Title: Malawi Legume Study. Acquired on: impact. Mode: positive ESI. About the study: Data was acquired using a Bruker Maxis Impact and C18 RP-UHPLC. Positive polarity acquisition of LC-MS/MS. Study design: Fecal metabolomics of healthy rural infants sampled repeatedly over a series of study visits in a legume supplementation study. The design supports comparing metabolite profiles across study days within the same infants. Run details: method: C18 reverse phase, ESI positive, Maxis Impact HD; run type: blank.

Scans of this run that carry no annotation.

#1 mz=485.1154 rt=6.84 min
88.0320 8
125.0566 8
140.0400 8
162.1124 18
218.9136 10
220.0390 8
220.1757 10
224.0489 8
225.0719 8
231.0616 10
243.0650 10
251.0889 10
282.9837 10
299.2534 22
299.9520 10
300.2529 10
301.0540 8
313.2701 32
318.2646 10
337.1127 30
338.1106 13
341.2921 15
348.0739 8
352.9258 8
385.1958 7
423.1921 11
430.2802 10
442.2110 8
445.2260 15
445.2882 7
465.3734 8
483.2196 7
483.4070 8
485.1172 100

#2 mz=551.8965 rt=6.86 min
81.0292 68
117.0900 87
135.1208 33
165.9161 26
175.1299 42
185.9772 38
186.1248 100
187.1341 46
191.1181 45
227.1938 30
235.1861 22
244.1704 24
273.1858 24
293.9390 24
303.0596 26
331.1994 31
355.2570 24
360.7676 39
367.3347 29
408.9839 48
505.3349 23
514.7936 28
529.0400 24
536.3813 32
543.3772 30
549.4089 42
550.2859 23

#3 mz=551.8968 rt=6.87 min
81.0299 30
99.0799 23
117.0913 100
118.0921 23
158.9586 35
165.0059 30
175.1308 73
202.9957 23
204.1155 33
207.9965 27
233.1803 28
234.0259 26
244.1591 22
251.1836 27
260.8755 20
264.9769 30
273.1897 30
288.9232 22
312.1492 31
313.2033 23
337.1148 39
360.2452 29
385.1427 44
451.0016 23
502.5040 29
504.3280 20
537.3390 22
543.8863 39
548.2971 24

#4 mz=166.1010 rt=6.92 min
84.9592 14
95.0863 5
124.0876 100
124.9909 5
125.0691 18
125.0911 9
125.1382 5
125.9834 4
137.0807 8
148.0865 5
149.0727 7
162.0053 5

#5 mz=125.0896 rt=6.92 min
84.0419 45
84.0746 37
84.9607 42
107.0578 100

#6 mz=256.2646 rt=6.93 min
95.0742 8
97.1025 8
111.1142 5
116.1074 8
120.9873 7
139.0807 7
140.9023 8
163.1251 7
168.0651 6
177.1628 5
190.0248 5
209.1158 6
214.2138 6
219.2070 7
240.2690 8
256.2663 100

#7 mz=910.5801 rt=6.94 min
106.9269 10
140.0689 9
147.0001 11
164.9207 9
226.1201 10
249.0018 10
317.0347 10
348.0070 11
352.9926 9
368.8723 14
390.8777 8
394.9947 9
411.2713 8
426.9865 8
430.9386 10
459.7714 8
485.2613 9
548.9373 13
610.8483 7
652.0609 10
716.8871 10
755.9864 11
773.3952 11
785.5742 10
805.5219 9
817.3497 8
818.6296 10
818.7891 9
863.5825 18
864.5841 20
874.1421 10
899.9375 8
906.6127 17
907.5450 12
908.5886 8
910.5818 100

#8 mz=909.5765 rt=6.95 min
87.0456 3
99.0834 4
163.0278 4
232.8985 3
242.2460 4
256.1285 4
257.1495 3
286.9977 3
296.0779 3
298.0052 4
337.1026 3
349.8885 4
371.9605 4
377.9747 5
387.1841 3
392.0475 4
488.3500 4
523.3206 4
564.9427 3
572.8159 3
635.4028 3
645.3001 4
762.5296 5
774.9382 6
795.3295 5
805.5536 3
842.5906 5
863.5715 13
883.1793 3
904.6732 4
905.5721 5
905.6378 11
906.1923 4
906.6325 10
908.0011 4
909.5795 100

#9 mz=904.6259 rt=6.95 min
87.0459 100
87.9754 25
88.0527 27
115.9603 30
145.0842 22
239.9590 24
261.2199 25
263.9593 22
265.0120 17
272.9987 23
301.0424 15
304.3345 18
413.0213 16
480.3406 16
493.0168 26
515.8531 17
530.8760 25
531.3185 15
611.6409 15
615.2979 15
666.8547 18
682.5318 21
694.4588 16
732.9722 25
745.8830 16
747.4814 15
762.7012 17
863.5607 39
864.6011 43
865.3758 15
883.8924 17
893.9241 17
900.4302 16
901.5120 36
901.5901 15
904.6158 89

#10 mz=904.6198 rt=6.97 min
87.0436 87
88.0472 33
141.0569 30
145.0852 30
167.0703 18
175.0319 17
177.0230 23
204.1281 20
217.1802 23
221.1336 23
234.2264 23
261.1696 20
264.9796 18
288.9283 25
348.2077 21
445.2332 19
448.8674 22
483.3660 23
572.8464 18
585.2639 23
625.5213 17
701.9466 19
739.1345 22
789.1065 19
791.7650 21
799.9070 26
809.8425 21
818.5551 22
839.7296 26
844.4581 18
863.5750 67
864.0742 22
864.5731 41
870.3875 18
900.2118 17
904.6226 100

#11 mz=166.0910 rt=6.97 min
81.0729 11
84.9639 8
107.0622 9
124.0872 100
125.0704 8
144.9968 11
151.0052 7

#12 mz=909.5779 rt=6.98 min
87.0489 12
107.9582 6
142.1000 6
207.0175 9
253.9405 6
261.2291 7
286.7846 6
317.0056 5
337.9048 7
355.1100 6
393.1856 8
429.1762 4
491.2778 4
505.2914 4
575.9497 4
585.0355 5
627.7270 6
643.9972 5
645.2336 6
651.8187 4
658.4568 5
662.4681 5
704.9658 6
718.2039 4
767.1654 5
837.6870 5
839.4402 6
845.8841 6
863.5609 7
864.4604 6
864.5850 14
875.8326 5
905.3680 6
905.6160 10
906.6096 7
909.5724 100

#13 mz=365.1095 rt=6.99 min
80.9535 79
89.0544 59
93.0690 82
149.1331 100
187.0315 44
224.1711 54
236.1562 59
275.1683 54
287.1249 62
307.1548 62
327.2319 69

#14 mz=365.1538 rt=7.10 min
120.0896 100
133.0961 89
158.9635 74
163.0729 63
173.0584 96
235.1669 74
319.2233 93
347.1488 63
363.0870 89
363.1965 59
363.2546 93
363.3727 59

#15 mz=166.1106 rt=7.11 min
81.0465 9
108.0095 8
108.9999 10
124.0868 100
125.0690 18
125.0917 27
126.0542 12
126.0753 14
148.0870 19
149.0324 15
150.0686 19
150.0951 18
152.0686 18
162.0080 12

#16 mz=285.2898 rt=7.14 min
99.1184 9
143.9975 6
156.9472 7
164.1498 6
168.0417 8
171.1384 9
183.1810 7
203.1231 7
217.0695 8
229.1322 6
244.1873 10
267.1403 8
285.2908 100

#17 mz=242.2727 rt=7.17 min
152.9700 100
161.0934 77
183.1157 55
226.1810 74

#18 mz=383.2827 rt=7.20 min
80.9487 6
125.1368 7
144.0234 8
149.1949 4
151.1454 6
172.9543 6
197.0786 8
231.0166 6
296.1562 6
317.2042 5
321.0957 5
333.2489 5
381.2709 6
381.3345 10
383.2832 100

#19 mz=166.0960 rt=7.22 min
107.0508 8
121.1059 5
124.0868 100
125.0726 14
125.0924 12
125.9900 7
149.0794 4
150.9839 8
162.0073 6
166.0978 81

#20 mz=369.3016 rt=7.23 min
111.0592 6
137.1335 5
148.0404 6
166.9711 9
170.0115 5
175.1503 5
184.0731 7
220.1007 9
253.0960 8
268.2677 7
284.0249 6
284.9427 7
291.2372 6
301.2072 9
309.1784 6
324.9315 11
325.3283 9
328.0492 7
330.3046 6
337.2087 7
346.9234 11
367.4271 6
369.3009 100

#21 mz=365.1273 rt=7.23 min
141.0590 78
151.0983 67
173.0985 64
196.8622 58
226.9392 61
243.0284 78
268.9577 53
298.9786 81
346.1612 53
347.2871 69
347.3160 100
355.2097 89
363.2876 44
363.3173 47

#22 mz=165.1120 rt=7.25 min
107.0611 5
124.0594 11
124.0868 100
125.0696 9
137.0747 11
143.9976 8
146.0218 6
147.0529 8
148.0896 6
163.0979 6
165.1143 40

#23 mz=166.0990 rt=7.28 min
83.0574 4
84.9596 5
107.0587 4
116.9720 3
123.0942 8
124.0871 79
129.0665 4
166.0992 100

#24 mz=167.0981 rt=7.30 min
84.9595 5
107.0430 7
110.0239 5
124.0878 100
125.0827 25
126.1020 4
139.0726 7
149.0208 4
167.0983 17

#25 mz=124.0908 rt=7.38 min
83.0601 2
97.0750 1
108.9597 1
115.9643 1
124.0883 100

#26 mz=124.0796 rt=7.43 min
83.0593 100
84.0461 29
107.0589 25

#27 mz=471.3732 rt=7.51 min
124.9362 90
140.0870 87
155.0116 44
170.0263 49
190.0173 44
197.0842 80
251.0613 54
254.0457 72
306.8514 62
345.1392 46
359.2149 56
363.1955 100
416.3158 41
431.2540 72
434.3158 72
468.3448 62
469.3396 87

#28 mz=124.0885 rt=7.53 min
83.0615 2
124.0886 100

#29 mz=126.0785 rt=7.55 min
116.9736 100

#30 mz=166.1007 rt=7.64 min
83.0617 4
84.9594 5
108.0455 5
109.0840 5
124.0879 100
125.0713 5
125.0872 8
126.0715 3
148.0877 21
148.1735 4
150.0766 4
166.0988 79

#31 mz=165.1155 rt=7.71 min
84.0465 12
85.0421 6
113.0506 9
120.0671 7
124.0889 100
125.0693 6
125.0811 6
125.0951 7
125.9602 5
128.9641 9
149.0770 9
165.1142 57

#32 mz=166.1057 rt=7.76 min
75.9407 5
81.0435 4
84.9220 4
107.0649 7
121.0750 4
124.0881 100
125.0454 5
125.0722 18
125.0918 10
149.0735 3
152.0656 4

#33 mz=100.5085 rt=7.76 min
100.0523 21
100.0799 42
100.1148 100

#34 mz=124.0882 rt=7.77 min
83.0625 1
107.0608 1
107.8461 1
124.0882 100

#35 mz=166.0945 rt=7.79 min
83.0606 4
84.0458 4
123.0910 4
124.0879 100
125.0739 12
126.0580 3
148.0875 10

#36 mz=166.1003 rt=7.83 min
83.0640 3
84.0492 2
85.0436 7
95.0639 2
107.0631 2
109.0059 2
109.0327 4
112.0876 2
123.0933 2
123.8902 3
124.0877 73
125.0713 24
126.0785 2
142.9685 4
148.0894 9
149.0764 7
166.1007 100

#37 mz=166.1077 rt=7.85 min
81.0406 5
83.0603 4
84.0450 4
93.0448 3
123.0952 5
124.0895 100
125.0672 7
125.0919 11

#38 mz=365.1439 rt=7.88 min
90.9617 44
106.0386 33
135.1162 24
158.9477 34
170.0816 36
175.1334 29
184.8878 63
226.9535 100
227.1846 24
251.2058 26
305.1725 37
356.0345 54

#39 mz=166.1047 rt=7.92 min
82.0252 3
84.0378 2
85.0369 4
108.0568 5
120.0060 4
124.0605 4
124.0883 100
125.0858 10
125.1341 4
137.0566 3
137.1042 4
148.0690 3
148.0892 6
149.0722 3
166.1009 71

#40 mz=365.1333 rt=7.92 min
139.0780 7
158.9695 13
161.0225 6
162.9969 5
163.0204 8
168.0417 11
183.0794 7
184.8898 6
190.0188 5
226.9726 8
229.1531 7
243.1119 15
268.2140 5
272.2671 5
283.0398 5
296.1121 6
307.1502 6
316.9277 7
339.1693 5
339.6943 6
348.1602 6
363.1791 6
363.4475 7
365.1379 100
